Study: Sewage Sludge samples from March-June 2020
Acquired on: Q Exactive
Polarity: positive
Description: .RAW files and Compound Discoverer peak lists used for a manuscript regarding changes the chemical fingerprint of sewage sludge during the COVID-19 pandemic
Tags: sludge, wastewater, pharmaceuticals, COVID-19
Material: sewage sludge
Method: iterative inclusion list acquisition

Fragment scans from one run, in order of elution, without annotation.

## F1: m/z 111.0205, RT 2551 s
>25% | 88.005; 97.010
<25% | 69.071; 78.995; 106.015; 111.021

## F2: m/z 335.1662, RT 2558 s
>25% | 333.150; 335.167
<25% | 90.948; 149.023; 255.068; 283.115; 331.135

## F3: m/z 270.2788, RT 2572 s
>25% | 71.086; 158.154; 270.279
<25% | 56.040; 57.071; 68.880; 75.916; 135.819; 170.856; 186.833

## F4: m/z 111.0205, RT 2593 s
>25% | 88.005; 97.010
<25% | 69.071; 78.995; 106.015; 111.021

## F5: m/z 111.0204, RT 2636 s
>25% | 88.005; 97.010; 106.015
<25% | 69.071; 69.995; 78.995; 78.999; 92.013; 111.021

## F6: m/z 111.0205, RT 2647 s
>25% | 88.005; 97.010
<25% | 69.071; 78.995; 106.015; 111.021

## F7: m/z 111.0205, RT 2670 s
>25% | 88.005; 97.010
<25% | 69.071; 78.995; 79.000; 106.015; 111.021

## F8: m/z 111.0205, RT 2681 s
>25% | 88.005; 97.010
<25% | 69.071; 78.995; 79.000; 92.012; 106.015; 111.021

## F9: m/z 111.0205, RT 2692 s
>25% | 88.005; 97.010
<25% | 69.071; 78.995; 79.000; 106.015; 111.021

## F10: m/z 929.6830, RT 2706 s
>25% | 469.329; 470.333; 483.344; 484.348
<25% | 75.916; 170.857; 329.172; 571.422; 683.412; 725.220

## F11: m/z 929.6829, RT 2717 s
>25% | 469.329; 470.333; 483.345; 484.347
<25% | 186.127; 329.173; 349.233; 691.904

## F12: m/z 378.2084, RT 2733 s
>25% | 335.167; 337.182; 355.193
<25% | 71.086; 89.060; 92.010; 151.097; 257.085; 333.152; 353.177

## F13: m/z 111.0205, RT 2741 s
>25% | 88.005; 97.010
<25% | 78.995; 79.000; 87.005; 106.015; 111.021

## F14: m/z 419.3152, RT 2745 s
>25% | 57.071; 71.086; 85.102; 149.023
<25% | 102.895; 274.057

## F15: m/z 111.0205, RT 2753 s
>25% | 88.005; 97.010
<25% | 78.995; 87.005; 106.015; 111.021

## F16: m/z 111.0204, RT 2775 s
>25% | 88.005; 97.010
<25% | 78.995; 78.999; 87.005; 106.015; 111.021

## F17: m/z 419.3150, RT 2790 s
>25% | 57.071; 71.086; 85.102; 149.023
<25% | 125.087; 134.122; 148.070; 370.261

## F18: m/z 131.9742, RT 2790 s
>25% | 62.930; 86.097; 88.005; 89.002; 97.010; 98.008; 106.015; 121.966
<25% | 107.013; 115.965

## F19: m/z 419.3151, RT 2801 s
>25% | 57.071; 71.086; 85.102; 149.023
<25% | 63.998; 86.123; 373.321; 393.240

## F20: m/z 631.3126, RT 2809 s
>25% | 225.092; 631.313
<25% | 83.011; 165.088; 179.104; 194.127; 209.115; 285.113; 367.193; 519.191

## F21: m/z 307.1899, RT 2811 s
>25% | 149.023
<25% | 57.071; 58.010; 67.967; 71.086; 75.952; 92.009; 133.835; 148.887; 170.851

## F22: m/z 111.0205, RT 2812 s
>25% | 88.005; 97.010
<25% | 78.995; 79.000; 87.005; 106.015; 111.021

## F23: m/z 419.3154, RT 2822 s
>25% | 57.071; 71.086; 85.102; 149.023
<25% | 67.018; 94.995; 144.159; 170.853

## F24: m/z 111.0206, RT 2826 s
>25% | 88.005; 97.010; 106.015
<25% | 78.995; 78.999; 87.005; 111.021

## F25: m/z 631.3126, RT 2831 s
>25% | 225.092; 631.312
<25% | 83.011; 165.088; 179.104; 194.128; 209.115; 240.116; 285.113; 367.191

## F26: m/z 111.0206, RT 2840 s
>25% | 88.005; 97.010
<25% | 78.995; 78.999; 87.005; 96.010; 106.015; 111.021

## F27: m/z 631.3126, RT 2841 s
>25% | 225.092; 631.312
<25% | 83.011; 165.089; 179.104; 194.128; 209.115; 240.116; 285.114; 367.193

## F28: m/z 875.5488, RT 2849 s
>25% | 429.210; 469.329
<25% | 92.011; 232.820; 317.085; 320.208; 463.234; 468.244; 506.204; 683.385

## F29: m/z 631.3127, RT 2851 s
>25% | 225.092; 631.313
<25% | 83.011; 165.089; 179.104; 194.128; 209.115; 285.112; 339.162; 367.192

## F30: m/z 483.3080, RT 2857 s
>25% | 50.066; 92.012; 183.861; 329.173

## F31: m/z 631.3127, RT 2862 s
>25% | 225.092; 631.313
<25% | 83.011; 92.012; 165.088; 179.104; 194.127; 209.115; 285.114; 367.193

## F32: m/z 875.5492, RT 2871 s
>25% | 429.210; 469.329
<25% | 75.955; 92.013; 115.851; 317.086

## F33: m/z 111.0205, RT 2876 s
>25% | 88.005; 97.010
<25% | 75.915; 78.995; 79.000; 82.053; 92.011; 106.015; 111.021

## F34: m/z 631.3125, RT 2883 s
>25% | 225.092; 631.314
<25% | 83.011; 92.012; 179.104; 194.128; 209.114; 339.164; 367.191; 519.183

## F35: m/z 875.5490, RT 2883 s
>25% | 429.210; 469.328
<25% | 75.917; 75.938; 92.011; 317.085; 458.415; 598.492; 604.715; 683.458

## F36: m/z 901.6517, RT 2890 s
>25% | 455.313; 469.329
<25% | 92.010; 169.969; 241.296; 461.138; 483.346; 604.212; 683.392; 836.530

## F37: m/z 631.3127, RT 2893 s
>25% | 225.092; 631.313
<25% | 83.011; 92.012; 170.054; 179.104; 194.128; 209.115; 285.113; 468.775

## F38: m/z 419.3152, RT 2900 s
>25% | 57.071; 71.086; 85.102; 149.023
<25% | 82.032; 92.009; 92.014; 256.203; 385.162

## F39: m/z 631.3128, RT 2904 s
>25% | 631.314
<25% | 75.895; 83.011; 170.849; 179.105; 194.128; 209.116; 225.092; 525.788; 585.411

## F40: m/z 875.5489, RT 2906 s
>25% | 429.210; 469.328
<25% | 75.917; 183.063; 317.085; 339.697; 434.086

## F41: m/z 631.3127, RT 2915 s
>25% | 631.312
<25% | 83.011; 92.013; 179.103; 194.128; 209.116; 225.093; 367.191; 372.245; 488.401

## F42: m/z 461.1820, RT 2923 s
>25% | 57.071; 71.086; 85.102; 149.023
<25% | 53.003; 99.117; 167.034; 236.932; 349.057; 461.183

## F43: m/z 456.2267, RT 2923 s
>25% | 57.071; 71.086; 138.934; 168.944; 214.950
<25% | 74.018; 92.011; 105.001; 126.036; 377.903

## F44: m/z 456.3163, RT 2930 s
>25% | 57.071; 71.086; 138.934; 168.944; 214.950; 456.318
<25% | 78.968; 105.001; 286.013; 327.074

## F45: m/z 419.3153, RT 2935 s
>25% | 57.071; 71.086; 85.102; 149.023
<25% | 53.903; 75.913; 85.107; 92.011

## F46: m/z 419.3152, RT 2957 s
>25% | 57.071; 71.086; 85.102; 149.023
<25% | 78.041; 92.012; 161.102; 170.792; 170.856; 329.777

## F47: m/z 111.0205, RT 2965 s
>25% | 88.005; 97.010
<25% | 78.995; 79.000; 92.011; 106.015; 111.021

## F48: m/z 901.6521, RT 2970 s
>25% | 455.314; 469.329
<25% | 116.842; 170.859; 427.285; 497.359; 510.967; 538.983; 543.248; 683.423

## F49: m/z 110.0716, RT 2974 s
>25% | 87.005; 96.010
<25% | 82.053; 87.038; 92.011

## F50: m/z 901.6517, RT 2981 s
>25% | 455.313; 469.327
<25% | 75.916; 92.011; 322.899; 335.879; 427.277; 497.359; 682.896; 792.993

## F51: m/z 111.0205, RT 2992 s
>25% | 88.005; 97.010
<25% | 51.010; 75.918; 78.995; 106.015; 111.021

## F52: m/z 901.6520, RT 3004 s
>25% | 455.313; 469.329
<25% | 75.917; 170.789; 468.141; 476.305; 497.359; 510.948; 690.754; 767.120

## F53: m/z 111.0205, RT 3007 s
>25% | 88.005; 97.010; 106.015
<25% | 78.995; 111.021

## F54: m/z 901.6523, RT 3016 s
>25% | 455.314; 469.328
<25% | 92.008; 92.013; 116.996; 170.846; 483.346; 510.887

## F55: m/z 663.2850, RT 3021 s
>25% | 225.092; 663.286
<25% | 75.916; 77.026; 83.011; 194.129; 226.102; 451.861; 461.184; 582.019

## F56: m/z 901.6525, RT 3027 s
>25% | 455.313; 469.329
<25% | 158.988; 161.186; 166.983; 170.859; 262.890; 441.298; 483.344; 892.578

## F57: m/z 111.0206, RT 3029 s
>25% | 88.005; 97.010; 106.015
<25% | 78.995; 94.867; 111.021

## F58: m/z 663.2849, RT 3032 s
>25% | 663.285
<25% | 83.011; 103.008; 194.128; 225.092; 355.828; 461.181; 585.472; 600.477

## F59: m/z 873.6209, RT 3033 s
>25% | 427.282; 469.330
<25% | 69.967; 92.010; 269.084; 441.297; 455.312; 734.231

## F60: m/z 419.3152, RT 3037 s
>25% | 57.071; 71.086; 85.102; 149.023
<25% | 53.003; 167.034; 293.174; 419.312

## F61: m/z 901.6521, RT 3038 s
>25% | 441.297; 455.312; 469.329; 483.342
<25% | 78.018; 114.890; 130.967; 329.172; 345.713; 504.413

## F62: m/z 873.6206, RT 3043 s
>25% | 427.282; 441.298; 455.313; 469.328
<25% | 92.008; 92.013; 170.853; 170.866; 480.861; 713.402

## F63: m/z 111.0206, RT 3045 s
>25% | 88.005; 97.010
<25% | 75.918; 78.995; 106.015; 111.021

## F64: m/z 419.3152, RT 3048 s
>25% | 57.071; 71.086; 85.102; 149.023
<25% | 53.003; 127.148; 167.034; 293.174

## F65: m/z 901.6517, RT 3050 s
>25% | 441.297; 455.314; 469.328; 483.345
<25% | 170.857; 469.266; 517.169

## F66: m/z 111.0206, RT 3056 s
>25% | 88.005; 97.010
<25% | 78.995; 78.999; 92.009; 92.014; 106.015; 111.021

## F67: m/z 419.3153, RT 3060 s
>25% | 57.071; 71.086; 85.102; 149.023
<25% | 53.003; 127.148; 167.034

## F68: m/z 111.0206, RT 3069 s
>25% | 88.005; 97.010
<25% | 78.995; 92.010; 92.904; 106.015; 111.021

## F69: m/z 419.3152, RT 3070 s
>25% | 57.071; 71.086; 85.102; 149.023
<25% | 53.003; 127.148; 167.035

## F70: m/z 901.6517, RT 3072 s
>25% | 441.297; 455.313; 469.328; 483.345
<25% | 87.961; 151.032

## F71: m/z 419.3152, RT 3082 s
>25% | 57.071; 71.086; 85.102; 149.023
<25% | 53.003; 127.148; 167.033

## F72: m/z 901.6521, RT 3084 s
>25% | 441.299; 455.314; 469.328; 483.345
<25% | 329.172; 360.044; 455.253; 499.452; 510.888; 880.930

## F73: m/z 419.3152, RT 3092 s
>25% | 57.071; 71.086; 85.102; 149.023
<25% | 53.003; 127.148; 167.034

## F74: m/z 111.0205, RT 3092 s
>25% | 88.005; 97.010
<25% | 78.995; 106.015; 111.021

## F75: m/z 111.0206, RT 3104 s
>25% | 88.005; 97.010
<25% | 75.916; 77.945; 78.995; 106.015; 111.021

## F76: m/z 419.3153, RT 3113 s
>25% | 57.071; 71.086; 85.102; 149.023
<25% | 53.003; 92.010; 127.149; 293.174

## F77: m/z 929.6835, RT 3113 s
>25% | 469.329; 483.345
<25% | 70.917; 92.010; 329.172; 422.930; 511.376; 554.230; 714.845; 752.960

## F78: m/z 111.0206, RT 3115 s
>25% | 88.005; 97.010
<25% | 78.091; 78.995; 79.000; 81.078; 106.015; 111.021

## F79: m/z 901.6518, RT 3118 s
>25% | 455.313; 469.329
<25% | 66.947; 247.203; 441.297; 483.342; 533.930

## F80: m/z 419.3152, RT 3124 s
>25% | 57.071; 71.086; 85.102; 149.023
<25% | 53.003; 127.148; 167.034

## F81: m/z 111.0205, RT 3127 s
>25% | 88.005; 97.010
<25% | 76.878; 78.995; 79.000; 106.015; 111.021

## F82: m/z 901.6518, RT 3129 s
>25% | 455.313; 469.329
<25% | 75.915; 329.172; 441.295; 455.264; 455.377; 469.396; 483.340; 897.549

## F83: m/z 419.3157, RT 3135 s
>25% | 57.071; 71.086; 85.102; 149.023
<25% | 127.148; 167.034

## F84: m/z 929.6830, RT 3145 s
>25% | 469.329; 483.345
<25% | 67.020; 170.793; 220.103; 329.173; 479.380; 497.359; 508.831; 683.467

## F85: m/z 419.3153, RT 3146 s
>25% | 57.071; 71.086; 85.102; 149.023
<25% | 127.148; 167.035

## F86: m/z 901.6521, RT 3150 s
>25% | 455.312; 456.316; 469.329; 470.333
<25% | 329.173; 442.306; 455.252; 584.397; 655.131; 706.567

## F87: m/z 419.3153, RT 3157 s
>25% | 57.071; 71.086; 85.102; 149.023
<25% | 53.003; 167.034

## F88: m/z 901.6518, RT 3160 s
>25% | 455.313; 456.316; 469.328; 470.332
<25% | 210.252; 315.156; 329.169; 330.174; 363.926; 455.377

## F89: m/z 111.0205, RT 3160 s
>25% | 88.005; 97.010
<25% | 75.895; 78.995; 78.999; 92.011; 106.015; 111.021

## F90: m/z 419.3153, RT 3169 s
>25% | 57.071; 71.086; 85.102; 149.023
<25% | 53.003; 127.149; 167.033; 170.793; 170.852

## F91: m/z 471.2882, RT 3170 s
>25% | 61.968; 69.996; 75.914; 92.011; 140.163; 142.845; 170.852; 471.284

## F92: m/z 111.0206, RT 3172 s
>25% | 88.005; 97.010
<25% | 78.995; 79.000; 92.009; 106.015; 111.021

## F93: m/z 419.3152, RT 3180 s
>25% | 57.071; 71.086; 85.102; 149.023
<25% | 53.003; 127.148; 167.033; 203.986

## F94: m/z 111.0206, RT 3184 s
>25% | 88.005; 97.010
<25% | 51.058; 78.995; 97.931; 106.015; 111.021

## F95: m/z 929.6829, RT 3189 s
>25% | 469.329; 483.345
<25% | 108.059; 248.962; 268.050; 451.738; 497.356; 785.203; 902.309

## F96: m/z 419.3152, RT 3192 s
>25% | 57.071; 71.086; 85.102; 149.023
<25% | 67.056; 127.849; 142.878; 317.184; 382.770; 406.891

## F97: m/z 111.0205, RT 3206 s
>25% | 88.005; 97.010
<25% | 75.913; 78.995; 106.015; 111.021

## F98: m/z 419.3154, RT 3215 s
>25% | 57.071; 71.086; 85.102; 149.023
<25% | 53.003; 75.934; 167.034; 254.170; 262.710; 368.870

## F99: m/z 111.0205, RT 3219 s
>25% | 88.005; 97.010
<25% | 78.995; 92.009; 106.015; 111.021

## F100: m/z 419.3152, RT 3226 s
>25% | 57.071; 71.086; 85.102; 149.023
<25% | 232.965; 275.165; 314.669

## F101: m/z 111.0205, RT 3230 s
>25% | 88.005; 97.010; 106.015
<25% | 78.995; 92.012; 111.021

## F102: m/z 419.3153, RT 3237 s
>25% | 57.071; 71.086; 85.102; 149.023
<25% | 167.034; 170.860; 171.893; 177.017

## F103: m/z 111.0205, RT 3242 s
>25% | 88.005; 97.010
<25% | 78.995; 106.015; 111.021

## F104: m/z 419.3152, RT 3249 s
>25% | 57.071; 71.086; 85.102; 149.023
<25% | 92.010; 139.945

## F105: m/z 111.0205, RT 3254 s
>25% | 88.005; 97.010
<25% | 78.995; 106.015; 111.021

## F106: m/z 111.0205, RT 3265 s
>25% | 88.005; 97.010
<25% | 51.938; 78.995; 88.045; 92.009; 106.015; 111.021

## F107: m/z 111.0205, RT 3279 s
>25% | 88.005; 97.010
<25% | 78.995; 79.000; 94.925; 106.015; 111.021

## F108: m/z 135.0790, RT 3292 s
>25% | 93.045; 94.053; 135.079
<25% | 56.038; 69.022; 83.025; 84.033; 95.061; 108.069; 109.040

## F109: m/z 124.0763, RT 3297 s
>25% | 82.053; 83.057
<25% | 83.050

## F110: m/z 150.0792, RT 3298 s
>25% | 67.030; 68.033
<25% | 68.027; 85.040
